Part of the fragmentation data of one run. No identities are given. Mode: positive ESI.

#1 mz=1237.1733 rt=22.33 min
MZ|abundance
1010.9389|2.7
1012.0154|2.7
1025.1165|2.5
1026.0981|6.7
1099.2935|5.3
1100.1018|28.0
1114.0886|37.2
1129.1353|10.2
1130.1223|58.1
1188.0736|100.0
1201.3528|3.6
1202.1711|32.9
1203.5945|6.8
1204.2456|16.2
1219.1750|8.3
1220.1180|36.1
1221.1166|2.3

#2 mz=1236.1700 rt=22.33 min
MZ|abundance
1010.8434|5.0
1024.9716|8.7
1098.9849|37.5
1113.0074|33.9
1128.3846|8.7
1129.0051|64.2
1186.9170|100.0
1200.4336|10.4
1201.0858|36.0
1202.9027|20.8
1217.6191|2.4
1218.9143|47.1
1219.9043|4.2

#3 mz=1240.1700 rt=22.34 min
MZ|abundance
1028.0602|2.6
1028.9829|4.8
1101.2461|2.8
1102.0754|6.9
1103.0294|30.6
1114.9829|3.8
1116.2094|10.7
1117.0564|31.1
1131.2461|8.9
1132.0990|10.9
1133.0574|65.4
1190.2000|12.5
1191.0508|100.0
1203.8127|2.9
1205.1445|48.1
1206.5745|10.2
1207.2483|14.1
1222.3676|14.1
1223.0962|42.3
1224.0884|3.4

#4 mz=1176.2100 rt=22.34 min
MZ|abundance
830.9686|2.3
876.9012|2.5
905.1748|4.2
951.0151|5.2
965.0356|10.9
1038.4957|5.1
1039.0972|44.0
1053.1085|24.4
1069.0668|9.1
1126.9565|100.0
1127.6991|2.4
1141.1088|5.0
1143.0100|34.8
1157.6969|6.8
1159.0692|33.6
1159.9771|2.7

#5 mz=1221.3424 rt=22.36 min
MZ|abundance
267.1012|4.2
281.0601|14.3
323.6929|2.6
341.0262|8.5
342.0699|5.9
343.0701|7.3
344.9305|3.8
355.0834|26.7
355.9915|14.5
357.0346|6.8
359.3445|6.5
360.0047|2.0
361.0709|5.4
371.0377|4.9
428.8395|30.1
430.0801|17.8
431.1141|12.2
445.0430|3.8
503.1898|13.2
504.0924|12.0
505.1898|28.4
1132.8170|6.5
1168.0226|4.0
1170.8823|7.8
1177.3657|6.3
1185.9944|20.7
1187.1469|100.0

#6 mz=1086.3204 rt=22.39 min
MZ|abundance
237.8568|6.3
250.1993|7.4
282.0886|11.5
299.0032|8.2
341.0135|7.6
341.6523|6.1
355.0630|49.3
372.1014|14.1
429.0132|13.1
430.1566|30.1
446.0702|8.9
503.2438|42.9
504.1219|63.8
577.1801|3.5
670.2797|3.9
671.0393|5.5
799.9816|4.9
814.3297|8.5
948.5002|5.8
1002.9127|18.6
1022.3931|5.2
1037.3431|24.1
1038.4154|100.0
1052.2898|97.7
1059.5790|6.1
1070.2329|3.2
1071.1025|14.3

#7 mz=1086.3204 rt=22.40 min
MZ|abundance
249.0706|7.9
267.0082|8.5
270.9099|8.3
281.0627|19.6
285.0394|9.2
298.9573|10.6
325.1462|6.3
341.0370|34.4
355.1479|80.6
429.1643|29.6
445.0634|16.5
501.5588|7.5
503.1123|51.8
575.7272|8.9
577.0560|18.0
607.1954|16.0
743.2569|8.5
799.7535|5.7
831.8365|5.0
1011.7076|6.2
1028.8386|6.4
1034.9424|7.0
1035.6433|11.9
1036.4612|13.2
1037.2909|100.0
1051.3428|37.4
1069.6238|11.2
1070.2808|34.8

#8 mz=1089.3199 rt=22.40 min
MZ|abundance
266.9034|9.3
281.1485|3.5
281.9742|11.9
284.9508|7.2
327.1447|8.1
327.9960|3.2
341.0341|13.2
341.9443|7.6
355.2714|6.5
355.8962|5.3
357.0396|23.2
374.0894|17.7
429.0901|10.4
431.3338|5.0
432.0439|12.0
445.1747|7.8
502.5105|6.9
504.0551|8.1
580.2014|31.2
807.6956|8.0
818.3514|12.1
932.5471|6.7
979.9354|3.7
1001.0632|9.4
1004.7977|8.6
1038.8119|18.5
1040.0853|100.0
1054.2926|46.7

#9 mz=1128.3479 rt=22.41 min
MZ|abundance
430.2396|30.0
491.0734|21.3
757.1437|12.1
789.1036|18.2
832.2827|45.2
863.0123|58.5
890.5128|39.0
893.1294|25.0
940.8560|45.6
951.2644|19.0
953.0402|28.0
967.1921|100.0
1040.0916|23.1
1041.1067|6.7
1041.7163|36.2
1069.5388|24.7
1086.0035|41.1
1093.2115|13.0
1111.8983|8.2
1113.3317|43.5

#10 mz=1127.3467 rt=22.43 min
MZ|abundance
355.1722|22.8
429.0771|73.9
563.2094|48.0
577.1827|30.5
670.4875|24.5
905.2032|9.6
906.1793|36.3
951.9791|16.2
958.0440|14.8
965.9114|20.0
972.0729|8.6
983.5167|18.5
1032.5911|23.1
1038.9264|10.1
1040.0659|100.0
1043.4261|25.3
1070.7717|70.4
1078.1232|21.0
1092.5177|26.5
1110.6580|36.1

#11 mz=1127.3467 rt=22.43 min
MZ|abundance
355.2657|4.4
488.1525|13.1
549.0441|14.9
563.0377|12.7
627.4559|18.6
713.6110|6.7
817.2758|9.3
831.2916|17.4
870.6992|24.7
876.9752|3.1
905.1122|20.3
951.0825|30.3
965.1677|70.6
1008.6981|15.8
1011.8806|15.1
1031.3000|17.4
1037.4470|24.2
1039.0458|100.0
1068.2454|9.6
1069.8936|19.9
1074.9097|11.9
1076.8130|16.5
1088.7806|12.7
1089.5763|7.9
1090.2573|18.2
1091.7314|11.3
1108.9041|20.2
1109.9635|33.5

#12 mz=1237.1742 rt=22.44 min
MZ|abundance
685.0981|3.8
940.1355|3.9
1013.9464|4.7
1027.2507|3.9
1028.0330|14.6
1096.4641|2.4
1100.1459|3.9
1101.1257|11.8
1102.0051|40.6
1103.0120|2.4
1114.0057|2.8
1115.1501|10.8
1116.0093|42.6
1117.8217|5.1
1131.3000|4.8
1132.1067|21.9
1189.3060|13.9
1190.1141|100.0
1191.0367|3.4
1203.4052|14.8
1204.1268|46.6
1205.0222|2.2
1206.1067|29.4
1221.1704|12.0
1222.0443|79.3
1222.8492|2.8
1223.8948|4.0

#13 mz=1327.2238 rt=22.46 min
MZ|abundance
879.0494|5.0
966.7827|6.9
1013.0463|3.5
1026.1757|4.9
1027.0548|5.3
1100.1609|3.9
1101.1167|15.4
1115.0740|33.6
1119.3348|3.6
1130.2068|5.8
1175.0500|10.9
1188.0652|10.1
1189.0983|80.0
1202.1725|4.5
1203.2572|26.3
1205.0867|16.9
1220.3340|14.8
1221.2583|20.4
1243.0879|3.1
1263.1493|10.6
1276.4176|19.0
1277.1948|100.0
1279.2606|4.3
1282.2881|3.0
1291.6050|4.5
1292.9849|61.2
1293.8694|3.2
1311.1146|8.2

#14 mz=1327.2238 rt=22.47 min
MZ|abundance
462.3835|3.3
757.1014|4.0
1011.9432|5.2
1026.2620|4.8
1048.5333|3.9
1085.8518|4.7
1099.9841|25.6
1113.3389|10.0
1114.1232|30.2
1129.9829|7.7
1173.9943|6.4
1187.0009|12.2
1188.0714|100.0
1201.1018|8.1
1202.0449|32.6
1203.0697|9.9
1204.0377|26.6
1219.8079|38.5
1220.4353|9.3
1236.9127|3.2
1262.2020|9.1
1266.8699|4.8
1274.8153|3.2
1275.9841|98.4
1290.9315|3.7
1292.0525|58.4
1292.8069|3.1
1309.4542|11.4

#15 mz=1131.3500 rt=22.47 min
MZ|abundance
268.1606|31.7
416.1013|24.1
430.9958|36.6
432.1776|47.7
482.2483|29.3
533.3450|32.0
624.5173|20.9
745.0552|22.8
754.7715|23.1
755.8007|100.0
769.5693|39.3
793.7113|50.8
826.4804|40.7
847.5360|20.2
884.6578|28.8
968.2359|22.2
969.3924|81.3
1015.6325|37.6
1027.0020|45.4
1042.9753|71.1
1056.8140|21.0
1073.6219|84.7
1075.5618|28.9
1080.7368|26.2
1089.8557|55.4
1095.5242|67.5
1096.3794|43.2
1114.9611|35.2

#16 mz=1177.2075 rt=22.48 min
MZ|abundance
832.8409|2.0
878.9428|2.0
951.9761|2.7
952.9799|5.8
966.9863|11.1
1041.0200|36.9
1055.1504|23.6
1070.9565|3.6
1093.1852|2.5
1129.0438|51.6
1142.0974|8.5
1143.0466|100.0
1144.4058|5.4
1145.1273|13.6
1159.9670|5.1
1161.0491|42.7

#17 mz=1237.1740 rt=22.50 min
MZ|abundance
953.0485|2.3
1012.9232|5.1
1027.0361|8.5
1100.2700|7.2
1101.0742|36.1
1114.3590|8.2
1114.9994|31.2
1130.2338|2.9
1131.0472|7.2
1187.9879|8.4
1189.0360|100.0
1202.9840|44.4
1204.2720|15.4
1205.0354|62.9
1205.6411|3.7
1221.0088|72.9

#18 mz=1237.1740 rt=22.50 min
MZ|abundance
1011.8734|11.3
1024.9360|4.8
1026.0256|7.9
1099.0172|9.2
1100.0613|61.4
1114.0616|31.4
1115.7573|2.9
1129.1033|2.8
1130.0363|6.8
1187.4064|23.0
1188.0424|100.0
1201.0173|3.8
1202.1914|38.8
1203.9889|87.4
1218.6061|3.0
1219.9722|70.1
1220.8551|3.2

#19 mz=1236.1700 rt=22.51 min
MZ|abundance
965.2479|2.5
1011.0057|4.7
1025.0231|12.2
1099.0375|49.5
1113.1271|38.9
1114.9492|5.1
1129.2083|5.4
1187.0281|100.0
1201.0718|31.7
1201.8292|2.5
1203.0443|64.0
1218.5216|16.4
1219.1589|56.0

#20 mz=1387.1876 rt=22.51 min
MZ|abundance
1115.0210|3.1
1160.9808|15.0
1173.0979|2.5
1174.0454|2.0
1175.0839|10.0
1190.9812|12.6
1235.0079|2.3
1247.0607|2.5
1248.1669|12.4
1249.0378|56.4
1262.9872|22.0
1264.0658|5.5
1265.0403|25.4
1279.9355|2.2
1281.0186|17.6
1323.1228|5.0
1336.9718|100.0
1337.7109|2.1
1352.1865|8.9
1353.0635|26.1
1371.2345|2.4

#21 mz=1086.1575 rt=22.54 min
MZ|abundance
853.3461|2.8
891.9526|5.4
965.3239|3.5
966.1944|2.7
998.9808|4.0
1038.4624|3.9
1053.1422|9.5
1054.2390|80.4
1070.0670|100.0
1070.9788|2.7

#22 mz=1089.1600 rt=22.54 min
MZ|abundance
266.2727|4.3
756.8309|2.4
937.2221|5.4
944.0649|2.1
968.1540|4.4
1028.7472|2.9
1031.7268|3.5
1032.5471|3.0
1054.4213|3.0
1056.0571|100.0
1057.0691|3.1
1070.7700|9.8
1072.0743|89.2

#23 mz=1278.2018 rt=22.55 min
MZ|abundance
430.3038|30.0
842.5214|39.1
930.8904|3.7
1102.8912|37.9
1117.0232|22.9
1119.7798|11.5
1140.5494|13.1
1160.6213|23.5
1174.7834|38.1
1191.0295|100.0
1192.5941|36.0
1194.7040|59.6
1219.0203|13.5
1221.7134|27.7
1222.7660|6.5
1229.0262|30.3
1241.4479|16.4
1262.0300|22.0
1270.2395|14.5

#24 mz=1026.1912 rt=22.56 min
MZ|abundance
147.0655|39.5
149.0447|77.2
207.0321|11.2
221.0841|58.9
222.0848|14.2
225.0429|17.1
239.0945|11.9
281.0507|22.9
299.0615|10.1
341.0176|17.8
400.9840|27.1
401.9851|14.6
460.9505|29.9
461.9510|23.0
534.9695|26.2
535.9693|25.6
594.9368|35.0
595.9372|40.3
608.9879|10.1
609.9893|12.6
654.9033|21.1
655.9038|28.5
668.9568|8.4
669.9556|17.4
728.9225|46.1
729.9224|100.0
742.9718|11.3
743.9753|24.8

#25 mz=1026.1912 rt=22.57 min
MZ|abundance
832.1440|2.2
905.1433|4.6
906.0333|18.6
993.2723|20.4
994.1206|100.0
1009.0050|3.6
1010.0866|13.5

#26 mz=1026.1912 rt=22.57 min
MZ|abundance
147.0655|31.0
149.0447|64.3
207.0322|8.4
221.0842|56.8
225.0428|14.6
239.0945|11.6
266.9992|4.8
281.0510|24.6
285.0091|6.3
299.0617|11.2
326.9654|9.5
341.0174|18.1
344.9767|7.0
355.0706|6.0
359.0284|8.1
400.9844|30.2
415.0372|5.1
418.9946|7.0
460.9511|33.3
475.0029|11.0
534.9699|39.3
594.9365|49.2
608.9891|15.3
654.9036|31.9
668.9554|18.5
728.9224|100.0
742.9736|25.6
816.9949|6.3

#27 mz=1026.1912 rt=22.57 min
MZ|abundance
831.0872|2.7
905.0590|20.9
991.6946|2.5
993.0877|100.0
1009.0610|16.2

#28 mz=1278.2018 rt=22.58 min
MZ|abundance
354.9676|10.4
357.0201|20.4
670.2179|14.6
889.4553|22.8
1010.8695|12.1
1013.5121|24.7
1014.1689|19.0
1021.9343|17.4
1025.6987|12.5
1028.2406|10.9
1052.9644|15.3
1090.9419|14.3
1101.1288|27.6
1101.8988|10.1
1115.9833|41.8
1128.3307|8.0
1162.7985|14.8
1189.4740|48.0
1190.1726|100.0
1191.2678|9.4
1193.1929|10.1
1204.3436|8.8
1217.7827|8.1
1228.6217|9.0
1234.1699|23.0
1235.4438|20.9
1241.9390|12.9
1260.1794|15.5

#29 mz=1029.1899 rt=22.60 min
MZ|abundance
834.1341|2.3
906.1643|2.3
907.1183|4.8
908.0399|21.1
994.5423|2.5
995.3721|22.3
996.1104|100.0
1011.1294|3.6
1012.0880|19.9

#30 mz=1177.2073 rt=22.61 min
MZ|abundance
953.1356|2.8
965.9745|2.8
967.0472|9.4
1040.0768|6.5
1041.0425|27.9
1054.1630|3.5
1055.1667|14.5
1071.2336|2.5
1129.0656|62.5
1141.5342|2.2
1143.0773|100.0
1144.1996|2.4
1145.0662|12.7
1160.3845|8.3
1161.1243|43.5

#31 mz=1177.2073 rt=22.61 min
MZ|abundance
816.9579|2.1
951.3610|3.3
952.1130|5.0
965.1084|3.2
966.2097|11.5
1039.3455|10.0
1040.1289|43.6
1053.3241|3.8
1054.1877|19.4
1070.1581|6.3
1127.3475|13.6
1128.1670|68.9
1140.7560|3.5
1141.6252|23.4
1142.3221|100.0
1144.0475|20.8
1159.3263|14.6
1160.1807|53.8
1161.0026|2.7

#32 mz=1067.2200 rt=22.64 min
MZ|abundance
504.3349|63.4
591.5281|23.2
756.3712|26.3
784.2904|28.0
785.4598|78.1
786.5939|15.7
810.7352|25.6
825.7173|35.4
904.9772|38.9
913.5483|25.0
951.3552|27.6
962.1789|19.3
977.2960|18.9
979.1441|100.0
985.5361|59.1
992.9622|21.4
1003.1207|20.1
1007.5042|74.5
1008.3044|32.7
1009.2819|67.2
1020.5840|16.4
1030.5996|60.5
1031.8597|19.1
1033.9966|37.4
1044.0430|22.4
1048.6993|27.5
1049.4551|50.8
1050.1910|83.9

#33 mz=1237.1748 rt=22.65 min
MZ|abundance
479.7474|5.3
593.2863|7.1
596.9550|7.7
611.4080|3.7
893.2550|6.5
938.8971|4.4
953.6757|3.7
966.8666|4.7
982.2554|4.6
1074.7303|4.2
1100.1237|8.2
1101.0986|22.4
1114.2467|13.0
1115.0790|12.0
1131.1388|11.5
1133.8896|4.3
1145.0894|5.4
1164.2917|7.1
1169.1257|6.2
1183.6891|3.7
1186.0249|5.9
1189.0236|100.0
1203.2010|8.1
1204.3655|12.5
1205.1433|57.2
1221.0447|54.6
1222.1637|7.1
1226.7618|7.5

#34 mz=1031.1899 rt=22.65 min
MZ|abundance
147.0662|46.6
149.0448|100.0
150.0440|21.1
151.0414|18.8
221.0836|62.0
222.0853|26.4
223.0804|20.6
299.0587|16.2
301.0585|14.2
400.9868|17.7
402.9778|21.0
462.9441|19.2
463.9491|20.7
536.9677|25.0
537.9757|20.4
596.9323|35.0
597.9340|39.0
598.9330|48.0
599.9382|19.0
610.9948|13.6
657.8984|21.6
671.9480|15.1
730.9320|24.9
731.9186|59.2
732.9128|61.7
733.9203|85.5
746.9856|15.4
970.5441|13.7

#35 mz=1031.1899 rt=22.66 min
MZ|abundance
908.1193|3.6
909.0931|10.3
910.0581|16.7
997.0624|44.8
998.0704|100.0
998.6856|3.3
1012.5601|4.5
1013.3290|12.1
1014.1364|17.9

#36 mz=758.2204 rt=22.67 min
MZ|abundance
147.0658|22.8
149.0449|43.0
167.0554|3.3
207.0325|12.0
221.0845|46.0
223.0639|3.4
225.0431|20.2
239.0950|9.3
266.9991|7.5
281.0512|100.0
285.0096|8.5
295.1030|2.8
299.0619|44.5
324.9860|2.1
326.9661|12.7
341.0179|73.6
344.9766|10.9
355.0703|39.9
359.0287|35.0
400.9847|4.7
415.0370|50.0
429.0886|15.9
475.0035|6.4
503.1089|3.5

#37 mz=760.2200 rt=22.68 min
MZ|abundance
147.0655|31.5
149.0447|62.9
207.0323|14.6
221.0842|51.9
222.0846|13.9
223.0801|12.9
225.0429|23.3
239.0949|11.2
281.0509|100.0
282.0514|41.4
283.0483|38.4
299.0616|44.0
300.0618|20.5
301.0589|17.2
326.9650|11.7
341.0175|57.4
342.0178|33.2
343.0154|37.2
355.0698|31.5
356.0702|18.1
357.0674|19.6
359.0284|27.6
360.0285|15.5
361.0256|17.6
415.0365|31.6
416.0370|25.3
417.0347|34.4
431.0869|9.9

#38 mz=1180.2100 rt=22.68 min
MZ|abundance
806.1721|2.3
879.1301|2.7
880.0710|2.1
882.0024|2.4
953.0187|6.5
954.0115|3.4
955.0714|16.2
967.2375|3.9
968.0598|4.4
969.0406|22.6
1041.0681|12.0
1041.9954|14.6
1043.1183|88.2
1055.2083|4.9
1056.4681|6.6
1057.2651|21.0
1059.1581|2.3
1072.7426|8.2
1073.3562|9.4
1130.5188|22.1
1131.2700|100.0
1143.5405|2.7
1145.1738|96.3
1146.5084|7.7
1147.2335|20.2
1148.0934|2.5
1162.3109|10.7
1163.1332|49.1

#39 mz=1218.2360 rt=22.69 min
MZ|abundance
593.2715|100.0
622.4855|19.7
745.5952|48.8
775.4642|34.1
797.7266|23.0
827.6259|25.0
1022.8041|28.4
1025.2727|19.0
1042.9945|19.2
1073.7689|21.9
1074.8840|31.8
1082.5560|29.0
1098.3851|28.3
1101.1721|24.1
1103.4154|28.5
1122.6508|21.5
1130.9591|99.8
1137.8633|23.3
1147.5460|38.2
1158.1630|20.3
1160.5193|38.5
1161.5131|23.2
1167.0729|30.7
1183.4324|45.9
1186.7684|30.0
1193.2379|37.2
1200.8340|76.1
1201.7134|39.6

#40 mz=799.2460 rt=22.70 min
MZ|abundance
124.0275|5.4
132.0057|5.6
184.0729|100.0
193.2207|6.4
213.1171|5.6
610.5979|6.6
645.5161|6.0
753.2922|6.1
789.8479|6.5

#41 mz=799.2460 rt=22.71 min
MZ|abundance
166.0972|2.7
175.0503|2.2
184.0735|100.0
459.3774|2.6
547.4571|14.7
563.3704|3.0
565.2963|2.0
637.2291|2.1
701.5923|2.4
710.4971|2.3
714.2931|8.6
735.7946|6.2
739.6920|38.3
747.5792|3.1
769.8401|2.8
780.8165|3.3
781.7481|20.0
784.7340|8.4

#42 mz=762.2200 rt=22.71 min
MZ|abundance
147.0655|50.0
149.0446|98.3
151.0412|26.0
207.0320|19.3
221.0841|62.7
222.0847|32.0
223.0804|38.1
225.0428|33.1
281.0508|100.0
282.0514|71.7
283.0480|97.9
284.0483|32.5
299.0615|42.7
300.0618|34.8
301.0587|50.6
341.0170|51.1
342.0174|50.4
343.0151|86.4
344.0154|39.3
355.0695|20.9
356.0697|28.3
357.0673|45.3
359.0293|24.2
360.0285|20.7
361.0256|39.2
416.0370|29.4
417.0345|55.4
418.0344|34.5

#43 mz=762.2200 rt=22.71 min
MZ|abundance
281.0420|77.6
282.0164|63.7
282.9955|92.3
284.0084|35.8
285.0116|16.2
298.9690|14.7
300.0088|9.0
301.0470|14.3
341.9309|7.0
343.0665|20.3
344.0061|8.1
356.0684|7.7
357.0560|13.6
358.0606|7.1
359.0720|7.1
417.0282|10.2
429.0698|19.4
430.0671|26.4
431.0706|61.4
432.0650|40.1
433.0335|31.0
503.0723|15.8
504.0682|39.8
505.0651|100.0
506.0901|88.7
507.0389|78.7
744.0834|7.9
745.1883|9.0

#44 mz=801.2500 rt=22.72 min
MZ|abundance
184.1079|100.0
185.0421|19.8
198.0081|19.5
491.4744|2.4
505.1694|3.8
547.6021|4.9
548.5607|5.9
563.5858|2.2
629.9310|6.3
639.0301|5.2
658.1953|2.6
688.5275|4.8
691.5342|2.6
740.6161|5.7
741.9445|3.5
756.6557|5.8
772.9438|3.3
783.2089|23.0
783.9741|4.4
784.7202|3.0
791.6796|7.1

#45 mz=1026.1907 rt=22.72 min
MZ|abundance
772.4830|3.7
904.9778|23.2
992.9728|100.0
993.6661|2.5
1008.9705|21.5

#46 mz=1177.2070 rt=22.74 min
MZ|abundance
625.0969|2.2
671.0881|2.2
745.0951|3.5
819.2028|2.4
879.0928|3.9
952.9779|9.1
965.4547|2.9
966.1943|2.7
967.2106|13.9
1039.2247|4.7
1041.0453|74.6
1054.3964|7.7
1055.3201|28.5
1071.2190|19.0
1127.6727|3.5
1129.1094|69.5
1141.4985|3.9
1142.7131|49.5
1143.3545|100.0
1144.3864|7.4
1145.2354|21.1
1160.7053|10.6
1161.3694|15.6

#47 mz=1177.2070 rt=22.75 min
MZ|abundance
863.0651|2.0
878.1385|2.2
891.9611|2.0
951.3849|3.6
952.1281|6.2
965.3203|5.4
966.0978|16.1
1038.6827|3.1
1039.3529|7.6
1040.0198|56.0
1040.6411|2.0
1054.0317|13.9
1069.4412|4.2
1070.1527|26.1
1128.1299|46.0
1129.0922|3.6
1141.4622|30.1
1142.1648|100.0
1143.3605|4.6
1144.1843|13.6
1159.0582|4.6
1160.0891|23.8

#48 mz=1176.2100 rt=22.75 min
MZ|abundance
816.8769|2.4
876.9409|5.0
905.1496|2.6
950.9949|8.9
965.0939|17.4
1038.9836|61.9
1053.0201|18.2
1054.7764|2.4
1068.4905|2.8
1069.2462|13.3
1126.3799|10.4
1127.1115|54.5
1140.4972|30.7
1141.1538|100.0
1142.6212|3.6
1143.2616|14.2
1159.0807|18.6

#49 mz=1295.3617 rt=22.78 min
MZ|abundance
281.0487|11.9
282.1225|3.8
283.0333|4.6
325.0142|11.3
327.0340|4.1
341.0909|16.3
342.0400|4.4
343.0326|3.7
355.0364|45.4
356.1416|19.6
357.0983|10.9
371.0892|8.6
372.1440|5.8
429.0906|50.3
430.1841|19.4
431.1626|17.8
445.1360|7.7
446.1356|11.3
503.1185|28.5
504.2012|9.9
505.1767|16.8
577.2992|4.2
801.0648|3.8
1243.4243|4.0
1244.9982|11.1
1259.7319|21.8
1260.8666|95.0
1261.4851|100.0

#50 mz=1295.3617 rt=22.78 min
MZ|abundance
281.0402|10.2
282.0014|3.2
325.1183|2.1
340.9690|9.1
342.0602|3.5
355.0464|31.4
356.1119|11.6
359.0242|2.0
371.0303|4.3
429.0461|25.9
430.0124|16.0
445.2372|3.0
503.1110|21.0
504.1510|10.0
578.1569|3.1
651.2286|2.4
1243.5311|5.3
1244.4069|4.0
1258.7803|11.8
1260.0986|100.0

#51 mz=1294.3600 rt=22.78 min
MZ|abundance
280.9935|17.2
324.9308|4.3
341.0913|15.1
355.0680|63.0
359.0680|3.2
369.1652|3.5
371.0739|9.3
415.0610|2.4
429.1099|58.6
445.1026|11.4
503.1093|33.7
519.1366|3.2
577.2796|4.2
651.0067|2.1
799.2722|2.1
1021.3483|2.1
1242.1753|6.9
1243.2706|5.8
1257.2015|7.5
1258.3251|36.6
1259.2579|100.0

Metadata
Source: Homo sapiens
Acquired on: LTQ Velos ETD
Clinical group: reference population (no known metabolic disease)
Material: cerebrospinal fluid
Method: lipidomics LC-MS/MS positive mode
Data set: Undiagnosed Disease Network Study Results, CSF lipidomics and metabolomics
